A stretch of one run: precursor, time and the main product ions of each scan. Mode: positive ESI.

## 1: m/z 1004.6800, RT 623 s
338.236:100 86.099:95 433.310:94 296.204:79 227.180:59 451.323:58 320.227:53 395.272:49 405.319:41 546.399:39

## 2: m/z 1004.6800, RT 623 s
86.100:100 338.235:92 433.311:84 296.199:62 451.323:57 405.315:54 395.268:50 320.228:43 185.168:42 667.449:37

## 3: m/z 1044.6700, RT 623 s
1044.669:100 800.489:9 707.438:8 931.583:8 728.499:5 594.355:5 818.498:4 463.259:3 801.486:3 932.585:3

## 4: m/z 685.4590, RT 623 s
199.184:100 86.100:72 227.179:59 201.127:57 328.194:23 229.124:18 200.188:14 183.114:14 185.170:12 441.287:11

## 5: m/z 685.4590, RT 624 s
199.185:100 86.100:61 201.128:58 227.180:54 328.191:20 200.186:14 229.124:14 183.116:12 342.213:12 154.163:10

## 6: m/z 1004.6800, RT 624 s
338.233:100 86.100:79 395.271:60 433.313:55 451.327:45 296.202:44 320.227:43 209.197:34 405.318:33 546.393:31

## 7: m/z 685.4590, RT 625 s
199.184:100 86.100:67 227.179:55 201.127:48 185.169:19 328.193:18 183.117:12 228.186:12 229.121:10 200.190:10

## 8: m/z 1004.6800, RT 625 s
338.239:100 86.099:88 451.327:74 667.448:73 405.313:71 433.313:68 395.271:68 320.224:67 296.201:54 199.185:50

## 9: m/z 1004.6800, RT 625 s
86.100:100 338.239:97 433.313:90 320.225:73 227.182:63 405.314:47 296.203:46 451.327:44 395.274:42 199.187:40

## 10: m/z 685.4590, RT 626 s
199.185:100 86.099:62 201.128:62 227.179:47 328.194:27 229.122:18 200.187:17 185.170:14 183.117:12 215.106:12

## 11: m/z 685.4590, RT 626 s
199.184:100 86.100:80 201.127:72 227.181:53 328.192:27 229.124:17 185.169:13 267.245:12 342.207:10 215.108:10

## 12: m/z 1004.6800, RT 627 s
338.235:100 86.100:87 199.182:67 433.315:65 395.269:64 405.315:55 320.226:50 451.318:45 296.202:45 546.396:42
